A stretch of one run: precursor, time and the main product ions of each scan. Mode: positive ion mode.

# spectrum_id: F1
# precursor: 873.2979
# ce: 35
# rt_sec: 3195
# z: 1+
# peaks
744.3911	100%
855.3981	92%
856.4586	37%
563.9688	37%
727.8183	34%
726.4033	28%
745.3773	26%
565.6247	23%
812.3441	19%
808.7493	18%
837.6607	15%
706.3251	14%
520.0862	13%
838.3408	13%
438.3947	12%
501.3560	11%
364.4104	11%
558.6343	11%

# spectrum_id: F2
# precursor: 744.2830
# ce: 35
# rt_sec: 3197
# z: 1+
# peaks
726.3077	100%
597.2903	31%
725.5571	22%
708.4108	11%
417.3657	8%
435.3482	8%
579.3271	5%
615.3695	5%
471.4207	4%
568.2745	3%
614.3754	3%
651.4229	3%
546.4792	2%
310.1718	2%
669.3947	2%
451.4203	1%
453.1424	1%
494.2733	1%

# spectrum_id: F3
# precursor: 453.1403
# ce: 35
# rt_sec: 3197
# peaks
379.7091	100%
437.3101	71%
415.6599	52%
436.4334	42%
388.8015	41%
435.1950	39%
372.7020	30%
310.1132	16%
324.3897	13%
342.0829	11%
444.4530	11%
370.9238	10%
336.9572	9%
205.1053	9%
399.6631	9%
407.3877	9%
235.1605	7%
266.1628	6%

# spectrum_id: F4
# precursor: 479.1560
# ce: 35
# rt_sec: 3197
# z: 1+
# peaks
461.2952	100%
462.2593	53%
347.9586	35%
350.3755	33%
460.4056	31%
391.2971	31%
469.8817	30%
420.3280	30%
408.8792	28%
393.2017	27%
418.1727	23%
437.4013	22%
435.0455	21%
331.3697	21%
453.8496	20%
302.3306	19%
211.1267	19%
414.2682	19%

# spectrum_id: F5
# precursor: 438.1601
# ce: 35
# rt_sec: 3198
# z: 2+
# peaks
373.6765	100%
364.8498	62%
310.1682	33%
400.7703	31%
429.4300	29%
566.2585	29%
372.8093	24%
364.2286	21%
416.3540	21%
428.7393	15%
400.1059	14%
300.7484	11%
420.3024	11%
419.3316	10%
415.4500	10%
568.2874	9%
322.1982	9%
565.5591	7%

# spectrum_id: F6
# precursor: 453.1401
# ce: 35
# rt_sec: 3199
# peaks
379.7546	100%
436.3235	85%
437.2915	60%
388.6795	54%
310.2158	29%
435.2715	27%
205.0949	23%
337.2573	17%
444.1417	16%
308.1397	12%
434.2807	11%
323.7522	10%
409.3773	8%
350.2556	8%
351.4119	8%
421.2531	7%
342.1781	7%
381.1089	6%

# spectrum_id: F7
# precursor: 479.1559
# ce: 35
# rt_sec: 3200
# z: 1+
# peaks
461.3620	100%
470.0682	48%
460.3909	35%
447.4861	30%
421.2086	28%
349.2910	27%
405.8114	25%
346.1680	23%
333.1595	21%
462.0860	21%
407.3429	18%
442.2740	15%
410.2598	15%
298.9272	15%
456.2720	14%
321.7605	13%
415.3919	13%
269.2563	12%

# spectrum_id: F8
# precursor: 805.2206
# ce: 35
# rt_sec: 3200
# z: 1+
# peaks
519.1788	100%
271.0848	63%
433.1637	8%
786.4630	5%
557.3643	5%
787.3309	4%
475.2020	3%
501.2189	2%
719.0856	2%
657.3201	1%
539.1385	1%

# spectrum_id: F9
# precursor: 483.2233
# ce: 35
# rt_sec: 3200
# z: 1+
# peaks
465.2838	100%
418.8263	34%
235.1124	19%
466.2855	14%
447.2273	14%
446.0802	11%
329.1730	10%
436.6551	9%
474.6708	9%
377.4519	8%
325.1320	7%
438.8599	7%
279.3195	6%
345.7327	6%
460.7566	6%
310.3750	6%
319.2156	5%
408.8362	5%

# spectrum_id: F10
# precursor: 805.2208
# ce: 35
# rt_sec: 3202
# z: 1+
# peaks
519.1269	100%
271.0686	67%
433.1176	10%
557.2665	6%
787.2988	4%
786.3682	3%
475.3096	2%
501.1552	2%
719.1090	2%
657.2265	1%
539.2834	1%
675.2828	1%
313.2695	1%
561.2998	1%

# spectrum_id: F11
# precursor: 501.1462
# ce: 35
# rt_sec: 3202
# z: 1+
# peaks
457.2043	100%
483.4199	45%
491.7904	19%
338.9248	13%
427.0994	13%
324.9667	13%
492.7258	12%
412.0471	12%
482.7297	12%
464.3461	8%
468.8963	7%
476.2286	7%
471.3498	7%
234.0459	7%
399.1892	7%
473.7725	7%
419.9221	6%
446.1016	6%

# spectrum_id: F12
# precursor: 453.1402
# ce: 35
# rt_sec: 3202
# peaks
436.3508	100%
324.1823	61%
435.3716	51%
437.2277	51%
388.7032	44%
415.7626	28%
205.0699	27%
310.0914	22%
337.2203	18%
283.1304	10%
405.9763	10%
444.3206	9%
382.3096	9%
363.9554	9%
387.9891	8%
421.3586	8%
407.2763	7%
417.1609	6%

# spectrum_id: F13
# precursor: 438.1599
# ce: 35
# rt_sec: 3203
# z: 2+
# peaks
373.6734	100%
364.6947	72%
310.1298	52%
429.3394	42%
566.2321	41%
400.6825	37%
372.8321	20%
363.8521	19%
419.3197	17%
322.2672	12%
416.3264	12%
308.2180	10%
428.4423	9%
300.7223	9%
181.0081	8%
399.6903	8%
568.3031	8%
617.2959	8%

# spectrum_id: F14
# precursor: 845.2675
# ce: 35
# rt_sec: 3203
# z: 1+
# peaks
653.2259	100%
826.4575	95%
519.3891	85%
518.7647	74%
659.5242	67%
827.2722	63%
664.3307	63%
797.3499	60%
325.1943	41%
713.5464	41%
323.2900	41%
553.3751	39%
433.2085	38%
835.4213	36%
663.3336	33%
800.9766	32%
641.4571	31%
783.6166	30%

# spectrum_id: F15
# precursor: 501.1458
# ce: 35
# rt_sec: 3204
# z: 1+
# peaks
457.3000	100%
483.3183	37%
338.9004	31%
320.6863	26%
482.5702	15%
428.1839	12%
427.4007	10%
329.2258	8%
419.3719	8%
144.9848	7%
485.2644	7%
414.9832	5%
376.2295	5%
268.0614	5%
465.1072	4%
492.2929	4%
435.8450	4%
455.2462	4%

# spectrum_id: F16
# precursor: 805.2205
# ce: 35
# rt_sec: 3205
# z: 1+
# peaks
519.1567	100%
271.1269	74%
433.1773	10%
557.2394	8%
475.2873	4%
787.2584	4%
719.2440	2%
501.1316	2%
786.3212	2%
539.2740	2%
675.3026	1%
520.1686	1%
313.2479	1%

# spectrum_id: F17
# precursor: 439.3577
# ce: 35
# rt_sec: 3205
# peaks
191.1328	100%
373.9506	60%
374.7112	59%
365.7969	56%
203.1546	37%
364.9680	34%
393.3358	33%
310.1875	26%
430.3177	21%
217.1428	16%
249.1499	15%
401.7964	15%
400.9589	13%
301.6978	11%
323.1957	11%
421.4236	10%
201.1229	8%
205.2121	7%

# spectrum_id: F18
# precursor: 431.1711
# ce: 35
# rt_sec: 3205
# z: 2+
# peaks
552.2219	100%
366.6869	94%
310.1066	39%
365.8346	37%
181.0436	33%
422.3113	20%
588.3116	17%
276.5883	15%
145.0504	11%
421.4197	11%
357.7190	10%
279.2336	10%
393.7709	9%
550.3158	9%
163.9993	9%
292.1278	6%
586.2982	6%
732.3370	5%

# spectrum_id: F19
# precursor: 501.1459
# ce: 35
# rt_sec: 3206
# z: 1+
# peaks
320.8152	100%
457.3110	83%
483.3075	60%
338.9175	52%
329.3297	49%
162.8886	44%
324.8448	39%
482.6886	32%
303.0155	23%
492.1917	10%
401.1977	8%
144.9058	7%
493.1368	6%
473.1546	5%
189.0413	5%
418.9126	5%
385.1358	5%
355.1786	4%

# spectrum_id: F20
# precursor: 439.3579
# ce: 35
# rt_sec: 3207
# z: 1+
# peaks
191.0788	100%
203.1847	36%
373.8818	35%
393.4516	30%
365.8141	22%
364.8970	22%
374.7649	20%
217.2155	16%
310.1719	15%
249.1861	14%
421.4103	10%
400.9326	9%
231.2574	8%
201.1638	8%
205.2055	7%
245.1431	6%
247.1398	6%
189.2072	6%

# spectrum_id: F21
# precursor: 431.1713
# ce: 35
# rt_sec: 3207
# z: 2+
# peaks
552.2222	100%
366.7937	66%
366.1780	47%
310.1043	42%
181.0441	33%
422.3514	25%
588.3594	17%
276.6780	14%
279.2753	12%
145.0161	11%
550.4123	10%
164.0362	9%
357.8891	9%
421.4183	7%
393.6033	7%
292.1882	6%
235.0051	5%
732.2855	5%

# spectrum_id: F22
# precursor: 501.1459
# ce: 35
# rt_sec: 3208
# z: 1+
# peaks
484.1245	100%
321.7201	60%
457.4668	59%
320.6863	44%
340.0218	44%
339.0261	37%
326.0087	34%
329.2021	34%
458.4074	29%
163.0088	21%
485.2497	16%
437.3082	14%
330.3026	13%
463.8694	10%
403.2592	10%
438.4898	8%
466.4284	8%
304.2668	8%

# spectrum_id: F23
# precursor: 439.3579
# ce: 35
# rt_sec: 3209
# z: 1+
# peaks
191.1385	100%
203.1438	36%
393.4225	30%
373.8636	22%
217.2281	17%
249.1011	15%
374.8013	12%
310.0609	11%
365.7619	11%
364.8814	11%
421.3708	9%
201.2426	8%
205.2334	8%
231.1617	7%
247.1078	7%
429.5106	6%
245.2606	6%
400.9151	6%

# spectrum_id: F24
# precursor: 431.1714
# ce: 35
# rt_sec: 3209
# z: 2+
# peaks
552.3132	100%
366.7432	84%
310.0904	50%
180.9772	34%
365.9805	30%
422.3039	22%
588.2576	19%
276.7042	17%
279.1707	14%
357.5450	13%
145.0345	12%
551.6497	11%
550.3089	10%
421.4998	9%
163.8993	9%
399.7986	8%
393.7749	7%
732.4033	7%

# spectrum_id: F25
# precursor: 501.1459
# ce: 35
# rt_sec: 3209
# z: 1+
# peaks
321.9074	100%
484.4057	96%
457.2937	78%
458.3245	58%
329.2878	42%
339.8426	41%
330.3225	39%
320.7172	37%
326.0916	31%
338.8415	30%
162.9406	29%
492.9038	25%
452.6684	16%
454.4937	11%
190.2426	10%
466.1491	8%
181.1869	8%
285.8362	7%

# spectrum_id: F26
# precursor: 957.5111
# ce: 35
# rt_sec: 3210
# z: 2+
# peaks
795.7183	100%
913.3304	73%

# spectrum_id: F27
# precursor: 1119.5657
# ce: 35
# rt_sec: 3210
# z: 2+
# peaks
1070.9357	100%
1008.7410	45%
551.2921	45%
888.0663	42%
990.3954	36%

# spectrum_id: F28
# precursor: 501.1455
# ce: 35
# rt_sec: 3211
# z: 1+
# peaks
457.4353	100%
483.6966	78%
484.3592	61%
320.7688	49%
329.2905	49%
322.0305	48%
458.4171	42%
339.9372	32%
162.9181	23%
419.9053	21%
325.8694	20%
401.2185	15%
304.2417	14%
338.9030	12%
492.7668	12%
482.6834	10%
472.4183	10%
292.1882	10%

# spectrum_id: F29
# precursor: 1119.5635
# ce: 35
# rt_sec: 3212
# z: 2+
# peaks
1076.5298	100%
430.1618	87%
999.6937	50%

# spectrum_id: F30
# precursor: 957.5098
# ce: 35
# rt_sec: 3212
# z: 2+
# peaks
823.5668	100%
438.8758	84%
795.5045	69%
358.4001	58%
938.7766	53%
629.3425	42%

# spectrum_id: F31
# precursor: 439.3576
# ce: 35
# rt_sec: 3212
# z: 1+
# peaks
191.0948	100%
393.3946	42%
203.1276	42%
366.1019	38%
192.1230	38%
375.2564	36%
394.4487	28%
217.1730	22%
204.1658	19%
302.2230	12%
422.4997	12%
249.2766	11%
430.8541	11%
245.2694	10%
201.1734	10%
231.2462	10%
366.8210	8%
421.3423	7%

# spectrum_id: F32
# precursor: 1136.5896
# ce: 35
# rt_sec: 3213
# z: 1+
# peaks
1137.0209	100%

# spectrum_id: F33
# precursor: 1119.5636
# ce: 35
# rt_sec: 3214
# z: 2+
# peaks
1071.2362	100%
1452.9181	57%
957.5348	52%

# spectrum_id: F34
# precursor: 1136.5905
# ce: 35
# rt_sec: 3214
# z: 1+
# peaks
1020.4840	100%
593.4062	76%

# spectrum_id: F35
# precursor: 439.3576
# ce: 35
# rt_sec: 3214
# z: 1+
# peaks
191.1043	100%
366.2891	58%
375.2093	56%
192.1595	41%
203.1315	39%
393.4441	36%
394.4800	34%
217.1451	26%
431.0136	19%
204.1649	16%
249.1763	14%
402.1062	12%
422.4757	11%
231.2745	10%
201.1438	9%
218.1942	9%
205.2256	9%
260.9424	8%

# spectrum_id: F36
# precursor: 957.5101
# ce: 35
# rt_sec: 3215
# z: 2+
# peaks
683.2326	100%
939.5193	100%
795.5652	94%

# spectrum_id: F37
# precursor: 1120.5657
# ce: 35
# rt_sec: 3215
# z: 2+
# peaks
1163.7104	100%
1282.4185	33%
875.6060	30%
828.2832	30%
339.2703	27%
1187.4092	23%
1178.3312	22%
1122.1329	13%

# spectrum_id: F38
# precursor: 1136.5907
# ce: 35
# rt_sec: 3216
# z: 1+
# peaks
888.4541	100%
748.4731	70%
1007.3129	60%

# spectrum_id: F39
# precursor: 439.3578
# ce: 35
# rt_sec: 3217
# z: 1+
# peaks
366.1294	100%
375.1540	94%
191.1049	71%
430.7773	35%
192.0770	30%
394.4040	28%
393.3463	28%
203.1733	27%
217.2410	18%
302.0361	18%
402.2567	17%
204.0959	12%
366.8124	12%
375.9591	11%
231.1529	11%
249.1508	10%
310.2015	9%
218.1749	9%

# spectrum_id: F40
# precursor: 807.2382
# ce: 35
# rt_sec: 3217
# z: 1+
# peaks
519.1444	100%
271.0721	76%
520.1629	12%
433.1163	9%
559.3183	6%
272.1541	4%
475.2665	3%
789.2708	3%
721.2667	3%
501.2907	2%
521.2505	2%
788.2486	1%
313.1972	1%
541.3463	1%
558.2587	1%

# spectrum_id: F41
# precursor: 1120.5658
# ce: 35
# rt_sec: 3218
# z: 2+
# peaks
741.3801	100%
1600.2716	95%
1065.2201	89%
1089.0900	74%
341.1361	63%
560.8459	58%
1075.9077	58%
826.4292	53%
973.5452	52%
972.2188	47%

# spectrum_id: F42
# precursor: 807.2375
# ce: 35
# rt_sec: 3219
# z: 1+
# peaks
519.1662	100%
271.1148	74%
433.1801	8%
520.1680	7%
559.2685	6%
789.3093	3%
272.1789	3%
501.2192	2%
475.0834	2%
721.2291	2%
541.3714	1%
313.1975	1%
367.1720	1%

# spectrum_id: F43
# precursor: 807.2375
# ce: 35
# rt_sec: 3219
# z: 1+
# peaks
519.1501	100%
271.0897	67%
433.1328	8%
559.2336	6%
520.2608	6%
475.2243	3%
272.1581	3%
501.2465	2%
721.1797	2%
789.1981	2%
313.2303	1%
541.3259	1%

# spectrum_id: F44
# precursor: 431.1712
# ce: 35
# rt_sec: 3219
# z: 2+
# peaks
366.7506	100%
552.2722	76%
310.1003	38%
181.0795	28%
588.2488	17%
422.2319	17%
553.3173	15%
276.8621	13%
357.8791	12%
145.0036	10%
279.2083	9%
423.0336	8%
163.9694	7%
393.6903	6%
292.2409	6%
732.3347	5%
274.1703	5%
603.3633	4%

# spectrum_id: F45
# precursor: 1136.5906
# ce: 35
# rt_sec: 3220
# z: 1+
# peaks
784.3254	100%
990.1375	76%
711.1271	69%
1021.1428	69%
449.1501	66%
757.5865	45%
828.6371	45%

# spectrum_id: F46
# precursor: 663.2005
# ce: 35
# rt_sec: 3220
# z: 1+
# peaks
619.3884	100%
644.3361	33%
645.4064	27%
595.4898	11%
533.3782	11%
598.1262	11%
515.3792	8%
597.1962	8%
609.3375	8%
571.1575	7%
482.0657	7%
512.5494	7%
593.3759	7%
491.3783	7%
564.1646	6%
591.1863	6%
631.5352	6%
615.4130	6%

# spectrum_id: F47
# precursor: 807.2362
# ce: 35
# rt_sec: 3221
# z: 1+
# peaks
519.1501	100%
271.0994	78%
433.0873	10%
559.3212	5%
475.2391	3%
520.2675	3%
789.2629	3%
721.2927	3%
501.1496	2%
313.2163	1%
541.3493	1%
272.1852	1%

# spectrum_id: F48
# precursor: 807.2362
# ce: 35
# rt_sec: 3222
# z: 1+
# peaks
519.1781	100%
271.1114	66%
433.0993	8%
559.2516	7%
520.1801	4%
721.2215	3%
475.2379	3%
789.1868	3%
501.2503	2%
272.2035	2%
541.1724	1%
313.2328	1%

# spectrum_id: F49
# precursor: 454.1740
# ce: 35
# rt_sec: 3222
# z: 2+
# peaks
438.3441	100%
380.7095	84%
765.3082	55%
416.6792	43%
389.8160	34%
310.1931	33%
598.3485	29%
373.5877	24%
429.2710	14%
437.4221	11%
436.2516	11%
338.3039	10%
445.6726	9%
389.1938	8%
566.2979	8%
350.2379	7%
364.8115	7%
400.8522	6%

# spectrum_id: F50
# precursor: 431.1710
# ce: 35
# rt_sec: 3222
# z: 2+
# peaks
366.6400	100%
552.2711	94%
310.1010	47%
180.9720	35%
588.2139	21%
553.3625	18%
367.2491	18%
276.7416	17%
422.1681	16%
357.8410	14%
279.2131	11%
393.8438	11%
144.9696	10%
422.7711	10%
163.9349	8%
292.1165	7%
732.2034	7%
235.1446	6%

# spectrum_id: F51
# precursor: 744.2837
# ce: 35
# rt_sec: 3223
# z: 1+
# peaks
726.3154	100%
597.3825	54%
725.4156	30%
579.2930	9%
708.3278	8%
615.4054	8%
596.1837	7%
614.3942	7%
435.3664	6%
669.3829	6%
271.1291	5%
586.4078	5%
433.1965	5%
651.3243	5%
494.3239	4%
608.3884	4%
668.2375	3%
451.2505	3%

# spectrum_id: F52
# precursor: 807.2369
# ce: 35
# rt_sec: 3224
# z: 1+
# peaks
519.1714	100%
271.1007	66%
433.1219	8%
559.2131	6%
520.1309	5%
475.1615	4%
501.1885	3%
789.2175	2%
721.1891	2%
272.1053	2%
313.1743	1%

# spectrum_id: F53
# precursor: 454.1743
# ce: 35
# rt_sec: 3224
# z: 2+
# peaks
438.2361	100%
765.3748	58%
380.7094	57%
310.2042	46%
598.3653	33%
389.7538	27%
416.6780	25%
436.2888	19%
429.2004	12%
445.1494	12%
373.6697	11%
437.6227	10%
566.3698	9%
469.2758	7%
338.3404	5%
432.4124	5%
364.7432	4%
445.9648	4%

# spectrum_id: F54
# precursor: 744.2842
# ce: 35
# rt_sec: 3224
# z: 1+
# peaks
726.3073	100%
597.3043	52%
725.4609	33%
614.3989	12%
669.3465	10%
586.4754	9%
579.3652	9%
615.3912	9%
271.1169	8%
596.2515	8%
708.4791	7%
668.3569	6%
651.2645	5%
435.3718	5%
494.1827	4%
433.0837	4%
451.3860	4%
417.3228	4%

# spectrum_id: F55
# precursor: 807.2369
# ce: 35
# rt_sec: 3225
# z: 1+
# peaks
520.1592	100%
271.0577	79%
519.2062	58%
272.0916	56%
521.2022	39%
273.1525	12%
433.1608	9%
434.1312	7%
560.2701	7%
476.3099	4%
561.3129	4%
559.2800	3%
722.1678	3%
790.2387	3%
502.3359	3%
435.0472	3%
791.2261	3%
723.2017	2%

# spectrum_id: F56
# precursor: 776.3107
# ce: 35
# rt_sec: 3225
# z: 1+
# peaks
758.3555	100%
740.3741	63%
757.4520	21%
611.3939	10%
629.4566	10%
739.4950	7%
722.4130	6%
704.4073	3%
271.1485	3%
578.4820	2%
628.3773	2%
647.3109	2%
515.3697	2%
433.1772	2%
646.2067	2%
449.4020	2%
575.3962	1%
610.2272	1%

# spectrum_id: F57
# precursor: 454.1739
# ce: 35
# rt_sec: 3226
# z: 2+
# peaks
438.3050	100%
380.6829	60%
765.3843	59%
310.0824	43%
416.6507	35%
389.6024	34%
598.4314	29%
373.6200	29%
432.3685	15%
445.2995	14%
437.4236	13%
429.2773	10%
364.6067	8%
436.3179	8%
597.8044	7%
636.3217	6%
316.3859	5%
400.5591	5%

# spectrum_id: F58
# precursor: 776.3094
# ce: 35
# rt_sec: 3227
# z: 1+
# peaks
758.3869	100%
740.3143	69%
757.5820	22%
629.4645	10%
611.2148	10%
722.4710	8%
739.2553	6%
704.4472	3%
647.4481	3%
578.3573	2%
593.2650	2%
449.2492	2%
646.6076	2%
665.3732	2%
467.3280	2%
575.3357	2%
743.3350	2%
628.1099	1%

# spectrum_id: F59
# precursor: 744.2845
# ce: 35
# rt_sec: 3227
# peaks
726.3133	100%
597.3274	52%
725.5093	28%
579.4357	15%
586.3245	15%
614.3578	13%
708.3154	11%
596.4152	10%
615.3538	9%
651.3732	7%
435.2589	6%
578.6805	4%
669.4324	4%
668.5143	4%
451.2834	4%
271.1707	3%
433.2454	3%
598.3956	3%

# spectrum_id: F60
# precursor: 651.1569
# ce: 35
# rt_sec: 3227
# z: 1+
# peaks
271.0551	100%
519.1165	62%
520.1938	32%
272.1786	25%
565.0840	7%
433.2021	4%
566.1951	3%
475.1859	3%
403.2364	2%
434.2499	2%
501.3606	1%
404.1625	1%
476.2472	1%

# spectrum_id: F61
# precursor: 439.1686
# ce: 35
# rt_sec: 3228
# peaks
373.8354	100%
365.7599	85%
374.6759	83%
310.1296	73%
364.8878	55%
429.4787	38%
400.9277	30%
430.2368	30%
401.7444	21%
301.7907	18%
421.3378	16%
191.2403	14%
323.1952	14%
300.9970	10%
308.1945	9%
181.0041	8%
322.1711	8%
393.2739	8%

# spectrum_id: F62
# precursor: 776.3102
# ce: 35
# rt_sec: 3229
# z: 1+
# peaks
758.3760	100%
740.4792	56%
739.8603	16%
757.5037	16%
629.4593	9%
611.3321	8%
722.4125	5%
578.4358	4%
647.3676	3%
646.4777	3%
704.3426	2%
665.4200	2%
628.5966	2%
593.3309	2%
515.2828	2%
612.3359	1%
448.5446	1%
449.2421	1%

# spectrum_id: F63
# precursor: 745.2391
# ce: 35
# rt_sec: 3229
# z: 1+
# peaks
726.2617	100%
271.0950	99%
597.2853	58%
586.3719	38%
433.1921	23%
727.3471	19%
598.2925	16%
583.2497	12%
708.3757	11%
579.3135	9%
615.2338	8%
651.3032	6%
669.4630	5%
494.3328	4%
435.3814	4%
451.3248	3%
580.3293	3%
417.3376	2%

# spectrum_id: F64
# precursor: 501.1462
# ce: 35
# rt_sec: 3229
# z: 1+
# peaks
483.2861	100%
457.2834	34%
482.2465	26%
253.1444	24%
464.3307	24%
289.2603	21%
417.9030	19%
480.1302	17%
220.1018	17%
477.2768	16%
448.9441	15%
355.2745	14%
305.3160	12%
328.0660	12%
492.0852	12%
258.2208	11%
443.3012	11%
315.0886	11%

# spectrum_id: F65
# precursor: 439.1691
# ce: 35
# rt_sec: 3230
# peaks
365.7084	100%
373.8312	90%
374.6702	76%
310.0953	56%
364.8346	55%
430.2198	29%
429.5031	28%
400.9642	22%
401.7324	16%
421.2812	14%
323.2231	11%
322.2681	10%
191.2172	8%
181.0428	8%
308.1931	6%
430.8653	5%
311.1751	5%
419.3404	4%

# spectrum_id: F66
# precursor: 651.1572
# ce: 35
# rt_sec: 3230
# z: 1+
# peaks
271.0799	100%
519.2033	63%
520.2260	36%
272.1822	28%
433.1235	5%
565.1647	5%
566.1592	4%
434.2429	3%
403.2859	3%
475.2113	2%
633.4471	2%
476.2684	2%
404.2666	2%
313.2094	1%
634.4362	1%

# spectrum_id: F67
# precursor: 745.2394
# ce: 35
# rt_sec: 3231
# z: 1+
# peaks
271.1643	100%
726.2773	98%
597.2916	42%
586.3799	31%
433.1950	25%
727.3913	16%
583.3063	12%
598.4116	11%
579.3120	9%
708.2741	7%
615.2482	6%
435.4427	4%
651.3792	3%
669.2491	3%
494.3026	3%
565.3625	3%
596.5878	2%
313.2581	2%

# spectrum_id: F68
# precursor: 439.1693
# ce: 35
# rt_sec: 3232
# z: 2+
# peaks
373.8014	100%
365.7301	92%
374.6596	74%
364.9258	65%
310.1189	64%
430.2265	38%
568.2513	33%
429.4553	32%
566.2164	27%
400.9212	22%
421.2690	21%
401.6656	20%
323.1960	15%
301.7220	13%
181.0691	11%
284.6574	11%
300.8689	10%
191.2909	7%

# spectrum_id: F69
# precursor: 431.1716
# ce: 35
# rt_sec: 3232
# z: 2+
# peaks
366.5313	100%
552.3961	76%
310.1625	38%
181.0397	28%
588.3351	19%
422.3343	18%
276.5632	14%
357.5134	10%
145.0588	10%
393.4140	10%
551.6693	9%
163.9649	9%
279.2989	8%
292.1883	6%
413.2873	6%
459.2484	6%
732.4617	5%
421.5170	5%

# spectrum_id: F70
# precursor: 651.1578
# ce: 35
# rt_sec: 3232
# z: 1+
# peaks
271.0753	100%
519.1561	66%
520.1648	23%
272.0721	22%
565.1197	7%
475.1588	4%
433.1165	3%
403.1896	3%
566.1782	2%
434.0960	1%
634.3145	1%
633.2407	1%
501.2459	1%
313.3020	1%

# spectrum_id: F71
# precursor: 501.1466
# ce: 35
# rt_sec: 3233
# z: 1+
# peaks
483.4787	100%
253.2188	87%
482.7381	83%
464.6729	73%
457.3893	71%
411.3552	41%
223.1109	39%
338.8526	37%
413.2626	36%
436.1605	36%
440.6952	30%
438.9688	29%
451.0105	28%
445.3510	28%
187.9723	26%
271.1128	23%
261.2574	19%
290.9153	16%

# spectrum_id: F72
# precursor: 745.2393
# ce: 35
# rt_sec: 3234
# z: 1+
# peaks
271.1010	100%
726.2781	88%
597.2917	41%
586.4218	21%
433.1395	21%
727.3851	13%
583.2942	13%
598.3709	8%
708.3640	8%
579.3295	7%
615.2706	6%
669.3697	4%
435.3190	3%
651.4624	3%
494.3029	3%
565.3723	2%
709.3458	2%
313.2433	2%

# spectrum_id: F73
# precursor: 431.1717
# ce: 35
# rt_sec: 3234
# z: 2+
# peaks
366.6713	100%
552.3125	100%
310.1247	46%
365.8380	28%
180.9855	27%
276.6180	20%
588.2099	20%
357.8461	19%
422.3374	17%
393.9375	16%
421.4566	14%
279.2550	12%
145.0368	11%
164.0539	8%
412.3126	8%
392.8601	8%
292.1859	7%
413.2920	7%

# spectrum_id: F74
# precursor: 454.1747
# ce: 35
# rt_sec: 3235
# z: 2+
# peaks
438.4329	100%
380.8616	55%
765.3136	53%
310.1074	47%
598.2744	28%
389.6388	22%
445.4582	21%
417.0294	21%
766.2702	21%
432.2795	17%
373.7265	13%
390.2663	12%
429.2901	11%
599.3234	9%
437.4714	8%
566.2437	7%
636.1823	7%
436.3084	7%

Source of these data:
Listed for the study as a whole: Petroselinum crispum, blank sample
Acquired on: LTQ-FT (Thermo Fisher Scientific)
This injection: cultivar: Paramount; treatment: cultivation shelf grown, 34S labeled; tissue: root; organism: Petroselinum crispum
Dataset: LC-MS analysis of parsley
